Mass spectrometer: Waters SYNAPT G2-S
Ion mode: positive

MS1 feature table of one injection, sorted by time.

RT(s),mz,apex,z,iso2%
325,130.0086,2.6e2,-,-
325,166.9333,1.9e2,-,-
329,196.8868,7.6e2,-,-
329,250.9547,5.8e2,-,-
329,261.1313,3.3e2,-,-
329,252.8973,3.1e2,-,-
329,221.1604,2.7e2,-,-
329,225.9114,2.7e2,-,-
329,201.0738,2.2e2,-,-
329,158.0032,1.9e2,-,-
334,117.9355,2.0e3,-,-
334,755.1181,1.6e3,-,-
334,227.8846,9.6e2,-,-
334,137.9658,7.8e2,-,-
334,279.8648,7.5e2,-,-
334,237.9414,4.7e2,-,-
334,173.9328,4.2e2,-,-
334,367.8285,3.9e2,-,-
334,168.9253,3.5e2,-,-
334,365.1077,3.4e2,-,-
334,113.9408,2.8e2,-,-
334,178.9110,2.7e2,-,-
337,219.9293,7.9e2,-,-
337,197.9142,5.8e2,-,-
337,193.1317,5.1e2,-,-
337,216.9335,4.5e2,-,-
337,263.9047,3.9e2,-,-
337,238.9374,2.5e2,-,-
337,303.8861,1.9e2,-,-
337,121.9576,1.5e2,-,-
342,149.0602,7.4e2,-,-
342,115.9794,3.7e2,-,-
345,171.1497,1.1e3,-,-
345,157.0843,6.1e2,-,-
345,255.8813,3.2e2,-,-
345,100.9324,2.4e2,-,-
349,755.6268,1.6e3,-,-
349,331.2094,1.5e3,-,-
349,195.0994,8.0e2,-,-
349,243.8851,5.6e2,-,-
349,262.8570,5.1e2,-,-
349,100.5103,5.0e2,-,-
349,156.0434,4.4e2,-,-
349,210.9380,3.5e2,-,-
357,140.9947,6.4e2,-,-
357,124.0875,4.2e2,-,-
362,194.1185,1.3e3,-,-
362,109.9697,4.0e2,-,-
365,133.0867,1.6e3,-,-
365,748.1274,1.2e3,-,-
365,210.1160,1.0e3,-,-
386,760.4870,1.9e3,-,-
386,410.7603,1.7e3,-,-
386,759.5677,1.5e3,-,-
386,621.4855,1.4e3,-,-
386,125.9870,1.4e3,-,-
386,814.5314,1.3e3,-,-
391,367.1939,2.0e3,-,-
391,343.1942,1.9e3,-,-
391,714.5032,1.7e3,-,-
391,803.5346,1.4e3,-,-
391,422.7600,1.4e3,-,-
391,414.7456,1.3e3,-,-
391,185.1154,1.2e3,-,-
391,808.4843,1.1e3,-,-
395,811.6006,1.5e3,-,-
395,383.1666,1.3e3,-,-
395,239.0890,1.1e3,-,-
400,152.0626,1.1e3,-,-
400,179.9421,8.7e2,-,-
403,770.5642,9.8e2,-,-
403,215.1246,6.9e2,-,-
407,361.2002,2.0e3,-,-
407,276.6013,1.6e3,-,-
416,285.6048,1.5e3,-,-
416,199.1807,7.2e2,-,-
421,813.5162,1.1e3,-,-
424,501.2842,1.6e3,-,-
429,538.2460,1.8e3,-,-
429,545.2699,9.7e2,-,-
433,289.1414,1.8e3,-,-
433,237.1475,1.5e3,-,-
433,123.1175,1.3e3,-,-
433,534.1950,1.1e3,-,-
433,599.5010,8.5e2,-,-
436,229.1586,2.0e3,-,-
436,210.1367,1.9e3,-,-
436,175.1118,1.8e3,-,-
436,107.0861,1.7e3,-,-
436,261.1461,1.7e3,-,-
436,203.1432,1.7e3,-,-
436,536.2341,1.7e3,-,-
436,219.1378,1.6e3,-,-
436,293.2267,1.5e3,-,-
436,181.1225,1.5e3,-,-
436,163.1487,1.4e3,-,-
436,215.1436,1.3e3,-,-
436,295.2058,1.3e3,-,-
436,393.2253,1.3e3,-,-
436,161.0966,1.3e3,-,-
436,345.1668,1.1e3,-,-
436,269.1901,1.1e3,-,-
436,217.1590,1.1e3,-,-
441,347.1839,1.3e3,-,-
441,259.6162,8.6e2,-,-
445,260.5947,1.9e3,-,-
445,357.2021,1.7e3,-,-
445,504.2742,1.4e3,-,-
445,251.1795,1.4e3,-,-
445,576.2096,9.1e2,-,-
450,451.2806,2.0e3,-,-
450,533.3239,1.9e3,-,-
450,536.1951,1.7e3,-,-
450,189.1639,1.6e3,-,-
450,628.2474,1.4e3,-,-
450,557.2526,1.2e3,-,-
450,352.1561,1.1e3,-,-
450,275.1273,1.0e3,-,-
454,450.2674,1.3e3,-,-
454,265.1784,1.2e3,-,-
454,359.1828,9.3e2,-,-
459,475.3383,1.8e3,-,-
459,395.2933,1.6e3,-,-
459,355.1866,1.6e3,-,-
459,379.2444,1.5e3,-,-
459,333.2046,1.5e3,-,-
459,542.2510,1.1e3,-,-
459,464.3075,1.1e3,-,-
459,140.9911,9.0e2,-,-
459,305.2101,6.9e2,-,-
462,307.1884,9.4e2,-,-
462,760.4833,6.4e2,-,-
466,215.8894,1.3e3,-,-
466,537.2784,1.1e3,-,-
466,579.2676,1.1e3,-,-
466,523.2976,9.6e2,-,-
466,443.2774,8.3e2,-,-
466,788.6020,7.0e2,-,-
471,329.1723,1.1e3,-,-
471,140.9952,9.9e2,-,-
471,414.7454,9.9e2,-,-
471,241.8844,6.6e2,-,-
471,184.8860,6.6e2,-,-
474,622.3050,1.6e3,-,-
474,487.3362,1.6e3,-,-
474,217.1052,1.5e3,-,-
474,627.5319,1.3e3,-,-
474,375.1776,1.3e3,-,-
474,277.1780,1.0e3,-,-
474,582.3100,1.0e3,-,-
474,199.1809,9.0e2,-,-
474,405.1669,8.5e2,-,-
479,341.2086,1.9e3,-,-
479,759.5702,1.3e3,-,-
479,100.5108,1.0e3,-,-
479,478.2967,9.9e2,-,-
479,345.2032,9.3e2,-,-
479,142.9858,8.0e2,-,-
479,454.2999,7.7e2,-,-
479,137.9653,6.4e2,-,-
479,217.8850,6.3e2,-,-
483,343.1913,1.6e3,-,-
483,584.3322,1.5e3,-,-
483,383.3300,1.3e3,-,-
483,102.9550,1.1e3,-,-
483,243.8844,1.1e3,-,-
483,717.5233,8.3e2,-,-
483,135.0804,5.7e2,-,-
483,133.9756,5.4e2,-,-
488,293.1726,1.2e3,-,-
488,399.1775,9.5e2,-,-
488,185.1148,6.9e2,-,-
488,161.0967,6.9e2,-,-
488,390.9900,5.1e2,-,-
492,612.3510,1.1e3,-,-
492,171.0998,8.7e2,-,-
492,143.9815,8.4e2,-,-
492,641.2682,8.3e2,-,-
495,279.0936,2.0e3,-,-
495,165.9915,1.5e3,-,-
495,321.2413,1.5e3,-,-
495,593.2648,1.3e3,-,-
495,351.2141,1.1e3,-,-
495,339.1161,9.1e2,-,-
495,626.5130,8.7e2,-,-
495,215.1253,8.7e2,-,-
495,186.1857,8.0e2,-,-
495,301.0750,7.7e2,-,-
495,194.1184,7.3e2,-,-
495,399.3452,6.8e2,-,-
500,659.2540,1.6e3,-,-
500,361.2004,1.6e3,-,-
500,568.2632,1.5e3,-,-
500,619.2836,1.4e3,-,-
500,179.0645,9.1e2,-,-
500,143.9598,8.0e2,-,-
500,112.9674,7.9e2,-,-
500,623.3455,7.4e2,-,-
500,597.3326,6.0e2,-,-
504,533.2827,1.6e3,-,-
509,142.0270,1.1e3,-,-
522,701.5570,1.2e3,-,-
530,126.9606,1.8e3,-,-
534,109.1020,1.4e3,-,-
539,720.4034,1.9e3,-,-
539,838.4684,1.2e3,-,-
548,734.4196,1.8e3,-,-
548,778.4471,1.6e3,-,-
548,822.4405,1.3e3,-,-
552,770.4162,1.9e3,-,-
552,784.4241,1.7e3,-,-
552,789.6119,1.4e3,-,-
556,742.5334,1.9e3,-,-
556,786.4517,1.6e3,-,-
556,805.0543,1.5e3,-,-
561,171.1498,1.9e3,-,-
561,714.4319,1.9e3,-,-
561,835.6638,1.7e3,-,-
561,732.4473,1.6e3,-,-
561,784.1733,1.4e3,-,-
561,573.4869,1.3e3,-,-
561,829.4996,1.1e3,-,-
564,783.4963,1.9e3,-,-
564,779.5395,1.7e3,-,-
564,766.4144,1.6e3,-,-
569,758.4145,1.8e3,-,-
573,682.4035,2.0e3,-,-
578,459.3084,1.9e3,-,-
578,786.0351,1.8e3,-,-
578,760.3872,1.7e3,-,-
578,758.4795,1.5e3,3,-
578,761.1355,1.2e3,-,-
578,782.5046,9.9e2,-,-
582,760.1867,2.0e3,3,-
582,676.4526,1.9e3,-,-
582,760.9951,1.9e3,-,-
582,759.2651,1.8e3,-,-
582,758.2812,1.8e3,-,-
582,759.0891,1.7e3,3,-
582,760.8279,1.6e3,3,-
582,758.3039,1.5e3,3,-
582,759.3532,1.4e3,-,-
582,759.0424,1.2e3,-,-
582,757.5660,1.1e3,2,-
582,758.0933,1.0e3,-,-
582,758.1293,8.7e2,-,-
585,759.9235,2.0e3,3,-
585,760.4249,1.6e3,-,-
585,759.0673,1.6e3,3,-
590,759.4673,1.8e3,3,-
590,761.0324,1.2e3,-,-
594,758.4283,1.4e3,-,-
594,810.4881,1.3e3,-,-
594,758.8429,1.2e3,-,-
594,735.5688,8.0e2,-,-
594,813.6699,7.4e2,-,-
594,830.5031,6.3e2,-,-
599,830.5165,1.4e3,-,-
599,282.2216,1.1e3,-,-
599,760.3043,6.9e2,-,-
602,664.4491,8.3e2,-,-
614,769.5566,1.9e3,-,-
614,779.4854,1.3e3,-,-
619,836.5331,1.7e3,-,-
619,835.5383,1.6e3,-,-
619,791.5486,1.6e3,-,-
619,780.4978,1.6e3,-,-
619,805.4841,8.9e2,-,-
619,794.4980,7.4e2,-,-
619,811.5137,7.2e2,-,-
619,785.5026,5.0e2,-,-
619,743.5193,4.7e2,-,-
619,772.5003,4.0e2,-,-
623,849.5340,1.6e3,-,-
623,794.0568,1.5e3,-,-
623,820.6164,1.2e3,1,-
623,812.5247,1.2e3,-,-
623,847.5624,8.0e2,-,-
623,820.6275,6.5e2,-,-
623,236.1664,6.3e2,-,-
623,787.6601,6.1e2,-,-
623,118.0868,5.6e2,-,-
628,834.5302,1.9e3,-,-
628,786.5130,1.3e3,-,-
628,769.5416,1.1e3,1,-
628,837.5531,1.1e3,-,-
628,819.0675,9.6e2,-,-
628,807.0647,8.0e2,-,-
628,815.5598,7.8e2,-,-
628,774.5169,7.0e2,-,-
631,788.5488,1.1e3,-,-
631,846.5334,1.0e3,-,-
631,802.4877,4.9e2,-,-
636,813.4811,1.7e3,1,-
636,833.5685,1.1e3,-,-
636,763.4651,7.1e2,-,-
636,838.5456,5.6e2,-,-
639,765.5306,1.7e3,-,-
639,774.5284,9.9e2,1,-
639,673.5118,7.3e2,1,-
639,641.5160,5.9e2,-,-
639,836.4822,5.0e2,-,-
639,243.1210,3.9e2,-,-
639,405.1742,3.8e2,-,-
639,687.5608,3.6e2,-,-
643,793.5653,1.5e3,-,-
643,826.5386,1.1e3,-,-
643,109.0770,4.1e2,-,-
648,413.2653,1.6e3,-,-
648,689.5098,1.4e3,-,-
648,199.1808,1.1e3,-,-
648,834.5395,9.2e2,-,-
648,805.5642,7.4e2,-,-
648,810.4831,6.4e2,-,-
648,187.1262,6.1e2,-,-
651,680.4695,1.9e3,-,-
651,123.0923,1.1e3,-,-
651,171.0997,7.6e2,-,-
651,315.1773,5.1e2,-,-
651,136.1128,4.2e2,-,-
656,784.4740,7.3e2,-,-
656,138.1033,7.2e2,-,-
656,825.5566,5.7e2,-,-
656,162.1031,5.3e2,-,-
656,803.4741,4.3e2,-,-
659,829.5093,1.8e3,1,-
659,810.5312,1.1e3,-,-
659,761.5691,8.7e2,-,-
659,139.1244,5.3e2,-,-
664,836.5480,2.0e3,-,-
664,797.5518,1.4e3,1,-
664,824.5169,1.0e3,-,-
664,823.5741,8.2e2,-,-
664,796.5914,7.4e2,-,-
664,361.1467,6.4e2,-,-
664,800.4611,5.8e2,-,-
664,125.0911,5.2e2,-,-
664,826.4920,4.8e2,-,-
664,326.3775,4.5e2,-,-
664,130.0658,4.3e2,-,-
664,157.0845,3.9e2,-,-
664,166.0982,3.6e2,-,-
668,773.5604,8.4e2,-,-
668,798.5418,8.2e2,-,-
668,813.5061,7.4e2,-,-
668,760.4861,6.9e2,-,-
668,137.1080,6.2e2,-,-
668,213.1463,5.6e2,-,-
668,837.5232,5.2e2,-,-
668,189.1136,3.3e2,-,-
671,780.4977,1.8e3,1,-
671,441.2972,1.7e3,-,-
671,179.0642,1.4e3,-,-
671,784.4862,1.4e3,1,-
671,775.5615,1.3e3,-,-
671,810.4981,1.2e3,1,-
671,748.5291,1.2e3,-,-
671,382.3151,9.6e2,-,-
671,841.5664,6.1e2,-,-
671,826.5502,5.6e2,-,-
671,213.1106,5.5e2,-,-
671,816.4803,4.8e2,-,-
671,201.0728,3.9e2,-,-
676,273.1674,9.7e2,-,-
676,185.1151,7.5e2,-,-
676,794.5142,7.2e2,-,-
676,111.0933,6.4e2,-,-
676,719.4647,5.6e2,-,-
676,671.5717,5.6e2,-,-
676,257.1368,5.4e2,-,-
676,365.1361,5.1e2,-,-
679,173.0788,1.6e3,-,-
679,279.0928,1.6e3,-,-
679,215.1260,1.1e3,-,-
679,261.1099,9.5e2,-,-
679,687.5481,7.4e2,-,-
679,601.5158,6.5e2,-,-
679,273.0940,6.0e2,-,-
679,360.2442,5.7e2,-,-
679,233.0783,4.8e2,-,-
679,841.5825,4.6e2,-,-
679,163.0984,3.2e2,-,-
684,784.5228,1.9e3,1,-
684,769.5518,1.6e3,-,-
684,798.6006,1.5e3,-,-
684,770.5985,1.5e3,1,-
684,754.4755,8.9e2,-,-
684,174.1283,8.3e2,-,-
684,836.5151,5.7e2,-,-
684,774.6030,5.4e2,-,-
688,822.5812,1.3e3,-,-
688,844.5556,1.0e3,-,-
688,816.4949,9.3e2,1,-
688,778.4676,8.6e2,-,-
688,778.4905,8.3e2,1,104
688,811.5305,8.1e2,-,-
688,421.7950,7.8e2,2,-
688,837.5596,6.5e2,-,-
688,136.0219,5.7e2,-,-
688,434.8007,5.5e2,-,-
